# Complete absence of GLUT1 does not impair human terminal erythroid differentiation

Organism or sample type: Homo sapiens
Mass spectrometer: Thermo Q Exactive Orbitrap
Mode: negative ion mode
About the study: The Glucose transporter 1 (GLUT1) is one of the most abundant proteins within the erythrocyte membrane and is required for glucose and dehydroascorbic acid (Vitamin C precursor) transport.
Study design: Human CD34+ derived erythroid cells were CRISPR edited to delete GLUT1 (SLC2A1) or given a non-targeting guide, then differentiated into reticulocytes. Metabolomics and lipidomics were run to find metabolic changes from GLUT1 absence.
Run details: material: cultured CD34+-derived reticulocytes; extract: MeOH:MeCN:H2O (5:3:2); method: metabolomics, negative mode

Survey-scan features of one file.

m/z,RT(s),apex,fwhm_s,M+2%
85.003,13,1.4e3,8,-
731.177,14,2.2e3,15,-
163.003,14,1.7e3,8,-
803.196,14,1.5e3,19,-
99.007,14,1.9e3,3,-
115.050,14,1.8e3,11,-
304.964,14,1.7e3,27,-
746.138,15,3.7e3,21,-
96.008,15,2.0e3,12,-
449.043,15,1.9e3,15,-
387.097,15,1.3e3,17,-
508.121,16,2.2e3,6,-
230.045,16,1.9e3,10,-
137.034,16,1.9e3,10,-
597.120,16,1.5e3,7,-
123.055,16,1.4e3,22,-
157.050,16,1.3e3,5,-
118.941,16,1.5e3,10,-
581.140,17,2.7e3,9,-
74.960,17,5.3e3,17,-
168.972,17,1.4e3,18,-
310.877,17,1.4e3,4,-
134.972,18,7.1e3,5,-
163.039,19,1.7e3,14,-
159.978,19,1.4e3,26,-
248.939,19,1.4e3,18,-
84.989,19,2.0e4,10,-
162.967,19,8.7e3,8,-
507.121,19,3.4e3,28,-
173.994,19,2.4e3,7,-
817.158,19,1.8e3,8,-
126.055,19,1.7e3,7,-
87.018,19,1.7e3,23,-
115.002,19,1.5e3,7,-
96.987,19,1.3e3,4,-
150.008,19,1.3e3,13,-
110.035,20,1.5e3,3,-
582.141,20,1.5e3,7,-
284.267,20,1.5e3,11,-
140.984,20,1.3e3,5,-
172.993,21,1.3e4,30,-
158.892,21,8.0e3,24,-
174.955,21,4.5e3,15,-
68.994,21,2.9e3,3,-
155.070,21,2.2e3,4,-
186.063,21,1.5e3,7,-
266.862,21,1.4e3,9,-
71.012,21,4.9e3,6,-
127.039,21,2.3e3,11,-
351.203,21,2.1e3,15,-
176.883,21,1.5e3,20,-
216.054,23,1.6e3,7,-
210.917,23,1.5e3,22,-
141.054,23,1.4e3,4,-
246.890,23,2.0e3,6,-
747.136,23,1.6e3,6,-
160.938,23,1.5e3,13,-
445.084,23,1.5e3,6,-
314.968,23,1.4e3,3,-
135.893,24,1.6e4,25,-
162.967,24,8.1e3,3,-
134.972,24,5.9e3,6,-
152.977,24,5.8e3,19,-
130.982,24,5.4e3,27,-
90.026,24,4.0e3,27,-
100.002,24,3.7e3,21,-
118.931,24,2.0e3,10,-
123.007,24,2.0e3,6,-
126.055,24,1.8e3,5,-
177.859,24,1.6e3,6,-
213.055,24,1.5e3,16,-
893.155,24,1.5e3,3,-
228.030,24,1.4e3,12,-
118.898,24,4.1e3,7,-
175.888,24,1.7e3,13,-
118.965,24,1.6e3,11,-
789.145,24,1.4e3,9,-
91.028,24,1.3e3,11,-
150.888,25,9.6e3,7,-
655.159,25,3.4e3,14,-
120.895,25,2.1e3,6,-
161.099,25,1.9e3,12,-
183.102,25,1.6e3,7,-
141.070,25,1.5e3,18,-
190.887,25,1.4e3,17,-
176.887,25,1.4e3,6,-
170.081,25,1.4e3,4,-
99.924,25,5.6e3,15,-
132.922,25,3.5e3,7,-
159.065,25,2.8e3,14,-
156.954,25,2.3e3,7,-
178.858,25,1.9e3,25,-
171.065,25,1.7e3,8,-
85.003,25,1.6e3,5,-
238.884,25,1.5e3,9,-
236.861,25,1.3e3,4,-
90.970,26,1.5e3,9,-
299.044,26,1.5e3,8,-
176.858,26,1.6e3,11,-
127.000,28,2.5e4,4,-
96.968,28,1.4e4,5,-
156.894,28,9.6e3,5,-
118.925,28,4.7e3,6,-
212.849,28,2.0e3,17,-
151.889,28,1.8e3,6,-
128.958,28,1.8e3,27,-
140.985,28,1.7e3,7,-
84.989,29,2.0e4,4,-
74.960,29,4.0e3,3,-
132.922,29,3.8e3,4,-
122.031,29,2.9e3,24,-
152.885,29,2.6e3,2,-
269.861,29,1.9e3,3,-
685.096,30,4.8e4,2,-
441.969,30,1.9e4,1,-
112.039,30,2.0e3,4,-
358.018,30,1.9e4,2,-
216.853,30,1.3e4,2,-
308.915,30,6.2e3,2,-
217.853,30,2.5e3,2,-
94.028,30,1.8e3,2,-
196.060,30,3.7e4,2,-
346.866,30,2.4e4,2,-
78.956,30,1.2e4,3,-
158.922,30,9.1e3,3,-
444.069,30,8.9e3,2,-
929.075,30,7.2e3,2,-
145.086,30,5.7e3,5,-
625.147,30,5.1e3,2,-
124.039,30,3.0e3,2,-
246.941,31,5.4e4,4,-
682.040,31,4.6e4,2,-
128.526,31,4.4e4,3,-
827.058,31,3.2e4,2,-
849.039,31,2.8e4,2,-
594.004,31,2.5e4,2,-
626.929,31,2.3e4,2,-
596.085,31,2.2e4,2,-
552.893,31,2.0e4,2,-
438.082,31,1.8e4,2,-
137.531,31,1.7e4,3,-
601.009,31,1.6e4,3,-
136.963,31,1.5e4,3,-
573.963,31,1.5e4,3,-
514.037,31,1.4e4,4,-
793.928,31,1.3e4,3,-
122.984,31,1.2e4,4,-
210.539,31,1.2e4,3,-
396.993,31,1.1e4,3,-
266.900,31,1.0e4,2,-
463.966,31,9.8e3,4,-
438.914,31,9.7e3,2,-
688.046,31,9.5e3,2,-
570.037,31,9.1e3,2,-
528.972,31,9.0e3,2,-
198.040,31,8.4e3,2,-
376.099,31,8.1e3,2,-
867.964,31,7.9e3,2,-
196.975,31,7.5e3,2,-
326.060,31,6.7e3,2,-
129.027,31,6.4e3,3,-
200.993,31,6.1e3,3,-
213.063,31,6.1e3,2,-
142.049,31,5.8e3,2,-
390.115,31,5.7e3,2,-
447.137,31,5.5e3,2,-
418.954,31,5.3e3,2,-
170.045,31,4.5e3,2,-
302.907,31,4.0e3,2,-
645.014,31,4.0e3,3,-
100.932,31,3.9e3,3,-
86.022,31,3.9e3,3,-
284.910,31,4.4e4,2,-
368.999,31,2.8e4,5,-
308.978,31,2.2e4,5,-
678.984,31,2.1e4,2,-
481.977,31,2.0e4,4,-
387.035,31,1.8e4,3,-
148.963,31,1.6e4,5,-
175.024,31,1.5e4,3,-
424.009,31,1.3e4,2,-
344.918,31,1.2e4,4,-
563.903,31,9.4e3,3,-
528.037,31,7.8e3,2,-
152.533,31,6.8e3,3,-
606.952,31,5.2e3,2,-
107.520,31,5.0e3,3,-
98.954,32,3.8e4,2,-
402.045,32,2.8e4,3,-
440.011,32,2.1e4,2,-
540.976,32,1.8e4,2,-
384.901,32,1.7e4,3,-
458.937,32,1.1e4,2,-
196.884,32,9.3e3,2,-
179.881,32,6.5e3,3,-
461.010,32,5.5e3,2,-
433.121,32,4.0e3,2,-
436.955,32,5.2e4,2,-
378.896,32,4.4e4,2,-
280.919,32,4.0e4,3,-
